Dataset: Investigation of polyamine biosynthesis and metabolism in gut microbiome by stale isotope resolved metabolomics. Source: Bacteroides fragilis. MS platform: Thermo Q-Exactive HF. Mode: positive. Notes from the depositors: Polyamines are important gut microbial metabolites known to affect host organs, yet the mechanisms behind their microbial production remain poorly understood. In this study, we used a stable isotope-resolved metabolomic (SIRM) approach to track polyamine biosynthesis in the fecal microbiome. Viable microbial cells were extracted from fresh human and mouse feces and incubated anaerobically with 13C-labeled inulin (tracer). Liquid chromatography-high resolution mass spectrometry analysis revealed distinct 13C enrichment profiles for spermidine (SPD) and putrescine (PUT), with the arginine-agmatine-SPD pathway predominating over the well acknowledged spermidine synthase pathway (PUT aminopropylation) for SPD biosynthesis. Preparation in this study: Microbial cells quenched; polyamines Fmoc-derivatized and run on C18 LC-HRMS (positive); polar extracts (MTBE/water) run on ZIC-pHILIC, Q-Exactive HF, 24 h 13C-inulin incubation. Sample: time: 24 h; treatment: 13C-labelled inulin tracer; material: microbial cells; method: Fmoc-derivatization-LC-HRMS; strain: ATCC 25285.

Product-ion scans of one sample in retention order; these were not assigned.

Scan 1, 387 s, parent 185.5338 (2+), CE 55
56.966:1583 | 68.318:551 | 70.066:1521 | 84.960:10000 |
86.061:777 | 86.097:879 | 95.050:927 | 97.008:1066 |
97.992:657 | 102.971:2776 | 107.050:5630 | 116.002:1159 |
117.086:544 | 120.981:648 | 125.987:887 | 127.005:609 |
129.070:833 | 134.013:863 | 136.010:1426 | 143.997:677 |
162.008:984 | 174.985:3030 | 176.014:898 | 194.997:1288 |
213.007:1874 | 222.992:851 | 241.002:1390 | 253.003:1033

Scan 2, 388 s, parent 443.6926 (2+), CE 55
69.071:332 | 70.066:1711 | 72.082:352 | 75.644:237 |
78.872:219 | 80.639:232 | 80.642:247 | 84.081:667 |
86.097:368 | 99.045:275 | 110.072:1617 | 120.081:616 |
130.066:449 | 136.076:552 | 145.050:460 | 156.077:1503 |
178.078:5503 | 179.086:10000 | 180.089:1575 | 204.869:931 |
225.586:228 | 235.120:347 | 237.124:275 | 254.668:288 |
304.867:474 | 583.953:247 | 698.933:265 | 768.023:238

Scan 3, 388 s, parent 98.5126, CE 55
56.966:10000 | 68.953:808 | 70.066:356 | 72.938:260 |
81.071:233 | 90.948:235

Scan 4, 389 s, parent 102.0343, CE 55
60.987:968 | 78.998:3030 | 97.008:10000

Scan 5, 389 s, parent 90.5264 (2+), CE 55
53.975:842 | 56.966:3967 | 65.039:917 | 65.884:953 |
65.887:856 | 67.017:861 | 68.577:855 | 68.953:10000 |
71.371:887 | 71.410:897 | 72.938:1322 | 74.376:900 |
74.452:913 | 76.516:2257 | 77.618:876 | 80.986:870 |
87.005:2612 | 88.564:908 | 96.532:1160 | 97.003:909 |
98.549:1002 | 113.964:6875 | 115.964:1788 | 116.612:876 |
117.424:875 | 129.128:920 | 131.975:2063 | 161.367:861

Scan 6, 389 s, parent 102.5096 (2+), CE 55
60.987:1183 | 78.998:3425 | 97.008:10000 | 120.024:1852

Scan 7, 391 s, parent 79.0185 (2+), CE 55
52.757:260 | 53.039:309 | 54.536:265 | 56.966:6270 |
58.506:343 | 60.045:428 | 60.987:608 | 64.899:341 |
64.981:306 | 67.511:1017 | 67.665:266 | 67.696:312 |
70.334:290 | 70.543:275 | 71.769:299 | 72.938:382 |
76.516:1726 | 76.605:297 | 79.019:388 | 79.022:470 |
85.521:784 | 88.024:634 | 90.948:299 | 95.050:765 |
97.008:10000 | 102.013:276 | 120.024:1804 | 125.092:308

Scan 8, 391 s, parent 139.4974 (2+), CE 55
62.861:1179 | 65.285:1333 | 67.867:1010 | 68.046:1167 |
69.034:5049 | 70.698:1171 | 70.783:1163 | 70.786:1268 |
73.716:948 | 73.729:1000 | 74.097:1471 | 78.888:962 |
80.314:984 | 83.050:4717 | 91.564:1042 | 93.071:1157 |
97.065:2080 | 98.898:2805 | 105.912:932 | 109.065:2100 |
116.967:2576 | 116.972:1342 | 124.089:3037 | 174.985:10000 |
198.001:1236 | 198.292:918 | 203.076:5913 | 225.011:910

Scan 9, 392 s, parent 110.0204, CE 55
67.055:897 | 67.953:753 | 68.953:10000 | 68.983:306 |
69.071:262 | 81.071:506 | 82.066:248 | 83.061:221 |
86.993:909 | 97.009:203 | 100.025:1699 | 105.004:3198 |
106.004:208

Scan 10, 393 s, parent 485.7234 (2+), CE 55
70.066:2472 | 84.081:542 | 120.081:350 | 129.103:318 |
130.066:801 | 130.087:273 | 145.050:264 | 147.113:253 |
167.082:304 | 172.006:206 | 178.078:5444 | 179.086:10000 |
180.090:1186 | 185.092:377 | 211.914:216 | 217.134:424 |
244.166:241 | 306.071:363 | 334.065:207

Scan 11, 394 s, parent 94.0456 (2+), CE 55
53.039:482 | 65.647:511 | 67.055:1354 | 71.030:575 |
71.115:517 | 77.293:478 | 80.932:1418 | 81.997:1265 |
82.929:668 | 90.531:630 | 91.002:5928 | 91.055:1133 |
91.482:496 | 92.000:2069 | 92.501:552 | 98.943:551 |
102.510:1782 | 104.908:654 | 105.045:624 | 121.958:5786 |
123.955:2010 | 130.959:6367 | 132.956:2391 | 139.969:928 |
148.969:10000 | 150.966:3352 | 166.980:667 | 171.985:2264

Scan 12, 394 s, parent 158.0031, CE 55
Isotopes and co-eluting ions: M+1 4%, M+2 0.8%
60.987:340 | 78.998:4104 | 97.008:10000 | 106.992:4109 |
120.024:709 | 125.003:5610 | 130.008:481 | 148.019:312

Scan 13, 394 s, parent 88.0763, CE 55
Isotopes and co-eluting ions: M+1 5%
68.102:54 | 70.066:93 | 72.045:54 | 88.076:10000

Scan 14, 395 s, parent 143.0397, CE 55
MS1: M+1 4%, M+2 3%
52.986:721 | 60.987:1857 | 67.963:734 | 78.018:815 |
78.998:3225 | 84.960:2554 | 97.008:8794 | 102.013:1859 |
112.099:674 | 120.024:10000 | 122.937:868 | 138.034:9756

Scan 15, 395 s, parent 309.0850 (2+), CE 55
81.071:1146 | 99.045:641 | 102.092:698 | 123.117:712 |
130.065:3223 | 144.081:893 | 145.054:1625 | 165.070:607 |
178.078:723 | 179.086:824 | 180.081:556 | 202.108:928 |
202.259:2169 | 202.271:917 | 205.076:693 | 206.085:2839 |
207.093:820 | 225.007:828 | 227.133:1779 | 232.100:1082 |
235.087:595 | 263.082:10000 | 264.085:596 | 281.092:996 |
286.933:1180 | 304.879:1547 | 347.044:1567 | 365.056:806

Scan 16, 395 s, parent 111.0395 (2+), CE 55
59.052:1254 | 59.106:1097 | 68.953:10000 | 68.983:1283 |
68.998:1858 | 69.071:2603 | 70.943:2524 | 71.168:1530 |
72.887:1052 | 74.177:1102 | 74.232:1177 | 74.311:1093 |
78.995:1409 | 80.697:1068 | 86.993:2544 | 88.970:1162 |
96.531:2593 | 97.513:1053 | 101.026:1781 | 105.004:6021 |
105.537:3748 | 106.004:2413 | 128.019:1160 | 129.020:1322 |
150.180:1149 | 181.569:1051 | 191.777:1097 | 206.899:2925

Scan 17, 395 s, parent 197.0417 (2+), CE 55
56.966:1096 | 78.998:589 | 95.050:1365 | 97.008:1525 |
106.992:2120 | 107.050:8931 | 108.053:1188 | 125.003:3564 |
127.005:935 | 136.010:2329 | 148.019:616 | 152.062:719 |
153.018:719 | 153.070:1973 | 154.073:788 | 156.975:956 |
160.028:681 | 174.985:10000 | 176.014:746 | 194.997:1914 |
199.075:824 | 203.995:789 | 213.007:3208 | 222.991:859 |
234.992:662 | 236.023:580 | 241.002:2861 | 253.002:1133

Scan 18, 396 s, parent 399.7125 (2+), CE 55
56.425:297 | 60.757:343 | 64.042:292 | 65.602:415 |
66.122:287 | 70.066:2798 | 81.071:596 | 84.081:411 |
86.097:587 | 98.097:396 | 99.045:421 | 110.072:3042 |
112.213:301 | 116.071:580 | 120.081:607 | 124.480:279 |
145.050:444 | 156.077:714 | 159.615:331 | 178.078:4905 |
178.134:1036 | 179.086:10000 | 180.089:2727 | 183.150:305 |
202.108:579 | 211.913:368 | 547.724:288 | 719.478:282

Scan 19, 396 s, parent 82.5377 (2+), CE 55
55.055:721 | 56.966:10000 | 58.505:900 | 59.522:310 |
60.022:284 | 60.959:289 | 62.025:884 | 67.511:2156 |
68.012:358 | 70.014:235 | 71.030:8545 | 71.530:831 |
72.029:733 | 72.660:235 | 76.516:1345 | 79.018:729 |
80.035:2247 | 80.932:451 | 82.538:2366 | 88.024:522 |
91.543:293 | 100.025:2432 | 118.035:481 | 121.958:689 |
123.041:327 | 130.959:456 | 145.969:233 | 148.969:665

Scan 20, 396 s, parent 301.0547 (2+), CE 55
52.782:567 | 58.066:815 | 69.071:690 | 71.186:555 |
74.300:576 | 96.828:622 | 99.045:600 | 107.050:638 |
121.065:573 | 123.117:847 | 130.065:10000 | 145.050:754 |
146.480:575 | 178.078:2335 | 179.086:4421 | 181.085:572 |
200.663:572 | 202.108:739 | 202.416:818 | 202.426:4604 |
204.061:828 | 244.949:1729 | 256.040:609 | 272.943:610 |
304.865:2246 | 304.886:1075 | 375.929:558 | 419.713:560

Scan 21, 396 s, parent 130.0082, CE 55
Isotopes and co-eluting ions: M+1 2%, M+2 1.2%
60.987:687 | 78.998:2671 | 88.113:432 | 97.008:10000 |
102.014:318 | 103.055:424 | 120.024:2466 | 128.062:256

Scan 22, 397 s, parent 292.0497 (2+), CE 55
56.966:3647 | 67.055:2369 | 81.070:2920 | 84.960:2014 |
95.050:3201 | 107.050:5776 | 123.045:10000 | 123.117:1964 |
130.065:3254 | 132.081:2607 | 137.071:2922 | 145.050:2761 |
151.039:3486 | 153.019:2693 | 179.034:4087 | 179.086:2300 |
205.014:5225 | 215.747:1904 | 225.007:5132 | 227.071:2080 |
243.018:2172 | 247.993:3391 | 249.049:3000 | 304.864:2932 |
304.882:3171 | 323.706:1755 | 347.044:4548 | 365.054:5649

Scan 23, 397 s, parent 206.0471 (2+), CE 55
56.966:2751 | 60.045:914 | 65.040:811 | 65.673:826 |
68.319:836 | 68.397:908 | 71.135:1038 | 71.143:820 |
71.182:801 | 77.319:981 | 105.070:1725 | 107.050:1664 |
120.081:1322 | 121.029:4534 | 149.024:10000 | 150.027:1240 |
178.078:2241 | 179.086:1859 | 183.023:1619 | 186.556:807 |
194.997:1445 | 196.932:878 | 213.007:2455 | 231.017:1151 |
241.002:1420 | 289.911:862 | 304.867:916 | 304.884:902

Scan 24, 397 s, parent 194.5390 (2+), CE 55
56.966:1204 | 58.066:645 | 79.055:461 | 93.070:635 |
107.050:1238 | 108.961:778 | 109.959:4619 | 125.071:610 |
130.065:410 | 135.044:4470 | 141.971:402 | 149.060:396 |
150.976:3022 | 152.062:831 | 156.987:1268 | 165.070:1249 |
166.971:6899 | 167.086:10000 | 174.985:481 | 176.063:437 |
177.070:3440 | 177.139:547 | 184.982:1395 | 205.076:898 |
205.496:443 | 205.508:548 | 212.977:566 | 304.873:645

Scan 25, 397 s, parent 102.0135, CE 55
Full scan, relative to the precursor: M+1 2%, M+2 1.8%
60.987:1160 | 78.998:3188 | 97.008:10000 | 102.014:227

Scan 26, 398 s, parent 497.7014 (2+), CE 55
70.066:717 | 71.164:303 | 84.082:675 | 96.840:220 |
96.855:251 | 120.081:323 | 130.066:486 | 139.480:205 |
144.492:203 | 178.078:5527 | 179.086:10000 | 179.964:204 |
180.089:2092 | 192.119:201 | 206.525:612 | 208.956:876 |
226.966:286 | 244.484:210 | 286.135:314 | 304.870:236 |
306.770:202 | 315.051:215 | 328.815:216 | 335.860:211 |
387.201:240

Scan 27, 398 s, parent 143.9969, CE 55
50.965:1251 | 60.987:1741 | 62.930:6665 | 84.960:9536 |
86.955:1310 | 97.008:6030 | 117.070:2112 | 120.024:4226 |
121.967:10000 | 122.019:1311 | 132.007:1587 | 138.034:6328

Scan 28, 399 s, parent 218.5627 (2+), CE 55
56.966:2366 | 84.960:1279 | 86.097:1640 | 105.070:1859 |
107.050:8288 | 119.086:1272 | 120.081:2771 | 121.102:1159 |
133.102:1391 | 136.010:1430 | 138.034:2312 | 140.992:1959 |
152.965:1485 | 170.976:1512 | 178.078:4726 | 179.086:5629 |
189.055:1924 | 194.975:1303 | 195.959:1388 | 203.143:10000 |
203.951:2966 | 208.956:1661 | 213.007:3253 | 213.969:1472 |
222.991:1639 | 236.107:1748 | 241.002:2615 | 304.876:2237

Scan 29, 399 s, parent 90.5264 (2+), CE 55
50.994:932 | 56.966:4306 | 65.039:1766 | 65.493:785 |
65.742:811 | 65.744:974 | 65.770:869 | 68.953:10000 |
71.388:978 | 76.516:1600 | 77.449:955 | 80.774:844 |
84.402:912 | 87.005:2379 | 88.005:1519 | 88.250:907 |
94.252:784 | 113.964:6483 | 118.984:918 | 131.974:2190 |
144.999:926 | 175.454:855

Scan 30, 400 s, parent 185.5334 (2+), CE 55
56.966:4097 | 68.998:616 | 70.066:1821 | 84.960:10000 |
86.061:894 | 95.050:1426 | 97.008:920 | 102.971:2141 |
107.050:9883 | 116.002:662 | 120.981:631 | 127.005:1021 |
132.008:722 | 134.013:1111 | 136.010:2073 | 144.081:949 |
153.019:1096 | 160.028:826 | 162.008:723 | 174.985:2859 |
176.014:1121 | 194.997:1803 | 213.007:3623 | 222.992:986 |
241.003:2235 | 253.002:1422 | 253.050:2134 | 304.877:635

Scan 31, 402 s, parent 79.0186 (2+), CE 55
51.028:334 | 51.694:310 | 53.003:511 | 56.966:5405 |
63.329:403 | 65.834:349 | 67.511:1270 | 71.290:394 |
71.326:370 | 71.354:383 | 72.938:450 | 74.252:348 |
75.407:287 | 76.516:1881 | 79.019:310 | 79.022:356 |
84.573:319 | 85.521:516 | 88.024:453 | 89.420:298 |
95.050:804 | 97.008:10000 | 100.784:332 | 101.914:327 |
111.236:350 | 120.024:1962 | 122.298:308 | 134.805:330

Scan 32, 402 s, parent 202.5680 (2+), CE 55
55.055:2830 | 56.966:3547 | 65.723:2810 | 70.066:9937 |
84.960:9717 | 97.008:2908 | 99.045:4165 | 103.219:2917 |
115.702:2571 | 121.043:4060 | 121.901:2668 | 131.740:2759 |
137.363:2622 | 138.035:2671 | 155.900:10000 | 162.008:2571 |
174.056:3604 | 179.086:4390 | 180.061:3210 | 184.076:6846 |
197.088:4207 | 211.909:2893 | 219.047:3105 | 220.055:6978 |
245.853:2472 | 301.065:2756 | 328.971:2542 | 395.389:2522

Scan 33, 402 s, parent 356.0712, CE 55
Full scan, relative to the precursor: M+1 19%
81.070:363 | 107.050:5117 | 108.053:266 | 165.013:426 |
178.078:654 | 179.086:948 | 183.023:10000 | 184.027:286 |
201.034:1171 | 206.040:1189 | 211.018:2725 | 227.013:340 |
227.082:376 | 229.029:5986 | 234.034:433 | 239.013:363 |
252.045:534 | 259.054:367 | 269.039:1576 | 287.049:496 |
297.035:853 | 305.061:262 | 315.045:3086 | 316.048:264 |
318.032:563 | 332.043:506 | 333.055:2688 | 356.071:361

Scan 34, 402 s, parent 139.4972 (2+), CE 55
50.044:1323 | 56.966:2221 | 57.071:2745 | 68.259:1427 |
69.034:4701 | 77.271:1369 | 77.298:1313 | 77.878:1674 |
78.995:1237 | 81.071:1603 | 83.050:7170 | 88.847:1338 |
93.071:1320 | 95.086:1783 | 97.065:2695 | 98.898:3101 |
98.976:3690 | 99.176:1368 | 109.065:2982 | 111.969:1487 |
116.967:3153 | 116.972:2375 | 116.986:3999 | 121.101:1430 |
124.089:5231 | 174.977:1702 | 174.985:10000 | 204.227:6127

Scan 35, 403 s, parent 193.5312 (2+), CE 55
56.606:563 | 56.966:1375 | 58.066:1523 | 63.160:700 |
65.661:532 | 68.211:576 | 68.381:649 | 71.135:558 |
77.444:591 | 84.960:924 | 91.055:714 | 93.071:592 |
107.050:1307 | 107.960:10000 | 108.961:1058 | 120.709:760 |
130.065:2422 | 135.044:6602 | 151.076:589 | 155.129:670 |
165.070:1965 | 170.973:594 | 204.695:2261 | 224.300:595 |
273.069:558 | 285.923:596 | 304.870:1553 | 307.368:576

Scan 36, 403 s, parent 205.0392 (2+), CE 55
51.034:617 | 55.935:715 | 56.966:2573 | 57.071:834 |
65.039:684 | 68.337:571 | 79.002:575 | 80.684:540 |
105.070:1089 | 107.050:1036 | 118.481:640 | 120.081:2231 |
121.029:2849 | 146.061:857 | 149.024:10000 | 156.987:723 |
170.557:1217 | 178.078:1990 | 179.086:1947 | 179.563:1447 |
180.960:1469 | 197.643:592 | 198.971:911 | 213.007:1790 |
230.119:896 | 253.049:937 | 275.417:541 | 304.873:1327

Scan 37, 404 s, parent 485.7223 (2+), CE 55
70.066:2279 | 81.071:219 | 84.081:843 | 99.045:211 |
120.081:426 | 129.102:467 | 130.066:1780 | 130.086:300 |
147.113:245 | 167.082:345 | 178.078:5493 | 179.086:10000 |
180.089:1606 | 185.092:346 | 202.107:211 | 208.267:221 |
217.134:226 | 233.095:360 | 306.071:367 | 315.045:204 |
456.102:250

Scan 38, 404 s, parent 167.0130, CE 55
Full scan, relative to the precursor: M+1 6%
56.966:792 | 67.925:236 | 74.024:373 | 79.055:280 |
84.928:721 | 84.960:10000 | 95.050:264 | 102.938:224 |
102.971:1958 | 103.055:472 | 105.964:318 | 107.086:210 |
120.081:3154 | 120.981:891 | 121.029:216 | 121.084:528 |
125.954:984 | 125.986:525 | 143.998:293 | 148.055:455 |
149.023:610 | 165.070:274

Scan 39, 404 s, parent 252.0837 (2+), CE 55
56.966:1022 | 58.540:552 | 68.312:520 | 74.044:511 |
84.960:837 | 91.055:799 | 98.585:503 | 105.034:1017 |
111.092:1171 | 120.045:662 | 120.081:1140 | 130.066:688 |
131.557:515 | 139.087:954 | 177.920:532 | 178.078:10000 |
179.086:9790 | 180.089:1130 | 182.093:1769 | 191.087:602 |
233.972:518 | 240.066:1550 | 258.077:660 | 269.416:511 |
281.092:1631 | 281.540:549 | 299.103:2747 | 302.862:508

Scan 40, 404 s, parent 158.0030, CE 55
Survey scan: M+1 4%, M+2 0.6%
60.987:280 | 78.998:3755 | 97.008:10000 | 106.992:3984 |
120.024:835 | 125.003:5698 | 130.008:496 | 148.019:352

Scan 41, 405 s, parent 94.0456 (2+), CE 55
65.618:479 | 65.674:498 | 67.055:1318 | 71.030:690 |
80.932:977 | 81.997:926 | 82.929:487 | 90.532:595 |
91.002:6753 | 91.055:804 | 91.482:646 | 92.000:1724 |
100.487:495 | 102.510:2098 | 102.990:542 | 104.908:589 |
105.045:495 | 121.958:5864 | 123.955:2150 | 130.959:6206 |
132.956:1978 | 139.968:1313 | 141.965:555 | 148.969:10000 |
150.966:3354 | 162.984:639 | 171.985:2021 | 173.982:889

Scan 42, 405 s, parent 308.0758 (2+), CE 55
56.966:1345 | 81.071:1311 | 84.082:1592 | 99.045:967 |
102.092:1464 | 118.066:1835 | 123.117:1748 | 130.065:10000 |
131.069:1102 | 144.081:4512 | 145.050:1685 | 148.039:1917 |
159.066:1113 | 165.070:994 | 172.076:1350 | 178.078:1277 |
179.086:1981 | 202.108:1151 | 205.871:2368 | 232.100:2487 |
244.040:1954 | 247.123:1742 | 263.083:1353 | 304.873:1693 |
327.018:1412 | 345.029:7163 | 346.033:1273 | 363.040:3059

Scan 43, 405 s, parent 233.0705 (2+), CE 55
56.966:1222 | 65.637:312 | 71.020:344 | 81.034:735 |
84.960:972 | 91.055:614 | 97.008:364 | 98.976:658 |
103.055:852 | 105.034:341 | 105.071:370 | 116.987:581 |
120.081:6460 | 123.024:304 | 130.018:335 | 130.066:913 |
170.976:327 | 172.029:746 | 176.006:511 | 178.078:5112 |
179.086:10000 | 180.089:922 | 184.028:423 | 202.039:522 |
206.727:580 | 208.956:436 | 241.055:416 | 304.875:490

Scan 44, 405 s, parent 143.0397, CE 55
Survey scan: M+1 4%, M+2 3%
57.962:803 | 70.897:961 | 77.066:909 | 78.001:864 |
78.998:3396 | 84.110:892 | 84.960:2228 | 97.008:7378 |
114.955:1009 | 120.024:8066 | 138.034:10000

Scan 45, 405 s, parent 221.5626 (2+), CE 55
56.966:429 | 58.066:692 | 63.038:399 | 65.519:353 |
65.594:397 | 68.176:374 | 68.274:375 | 91.055:1146 |
93.071:434 | 95.086:406 | 105.738:321 | 107.050:323 |
109.929:304 | 119.049:544 | 135.044:950 | 156.974:742 |
163.039:597 | 174.985:10000 | 175.985:310 | 178.078:988 |
178.971:434 | 179.086:887 | 198.001:2749 | 206.416:331 |
206.427:860 | 207.105:439 | 226.129:307 | 304.875:687

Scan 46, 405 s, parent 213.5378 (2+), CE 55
55.055:1012 | 56.050:544 | 56.966:2659 | 67.055:748 |
69.071:745 | 70.066:655 | 71.050:457 | 72.082:743 |
81.071:1109 | 83.086:612 | 84.960:1164 | 86.097:528 |
95.086:753 | 98.976:947 | 109.102:461 | 130.018:524 |
134.979:477 | 134.997:515 | 144.081:471 | 152.990:783 |
154.908:439 | 164.989:570 | 176.006:1017 | 178.021:822 |
178.078:8330 | 179.086:10000 | 180.089:1888 | 232.055:592

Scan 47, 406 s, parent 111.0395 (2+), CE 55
67.428:1467 | 68.430:1475 | 68.449:1588 | 68.469:1746 |
68.953:10000 | 69.071:1691 | 70.943:2876 | 71.270:1938 |
74.269:1937 | 77.493:1776 | 79.452:1489 | 82.066:1965 |
84.533:1761 | 86.994:2352 | 88.933:1631 | 96.531:6831 |
100.025:3035 | 101.026:2644 | 105.004:6353 | 105.537:3716 |
106.005:2034 | 107.001:1615 | 116.571:1488 | 123.014:1510 |
128.020:1753 | 135.717:1536 | 137.881:1533 | 202.979:9355

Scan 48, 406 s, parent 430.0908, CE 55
56.050:203 | 70.066:496 | 81.071:402 | 84.082:324 |
97.008:287 | 102.092:230 | 110.072:219 | 115.040:209 |
120.081:538 | 130.065:342 | 134.039:681 | 142.996:215 |
144.024:607 | 145.032:314 | 145.050:294 | 146.039:3652 |
162.035:1211 | 163.001:243 | 169.056:421 | 178.078:5396 |
179.086:10000 | 180.027:1862 | 180.089:624 | 181.011:582 |
183.027:365 | 190.012:1226 | 208.023:372 | 304.872:1287

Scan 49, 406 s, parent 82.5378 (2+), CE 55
55.055:1080 | 56.876:254 | 56.966:10000 | 58.506:621 |
60.959:279 | 62.025:660 | 67.043:740 | 67.511:2766 |
68.527:255 | 71.030:8130 | 71.530:475 | 72.029:796 |
72.032:247 | 76.516:1011 | 79.019:648 | 80.035:2313 |
80.932:608 | 82.538:2252 | 88.024:294 | 91.543:498 |
98.942:267 | 100.025:1892 | 118.035:496 | 121.958:1008 |
123.041:241 | 130.958:368 | 148.969:605 | 150.966:258

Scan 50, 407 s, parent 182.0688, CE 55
113.964:300 | 152.062:5498 | 153.070:10000 | 153.908:557 |
154.074:2274 | 154.908:2325 | 169.065:481 | 169.895:555 |
174.985:335 | 175.985:350 | 176.982:754 | 179.061:215 |
180.085:571 | 182.069:2467

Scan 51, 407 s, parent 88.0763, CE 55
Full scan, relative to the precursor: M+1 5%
65.912:58 | 66.952:51 | 70.066:116 | 85.874:51 |
88.076:10000
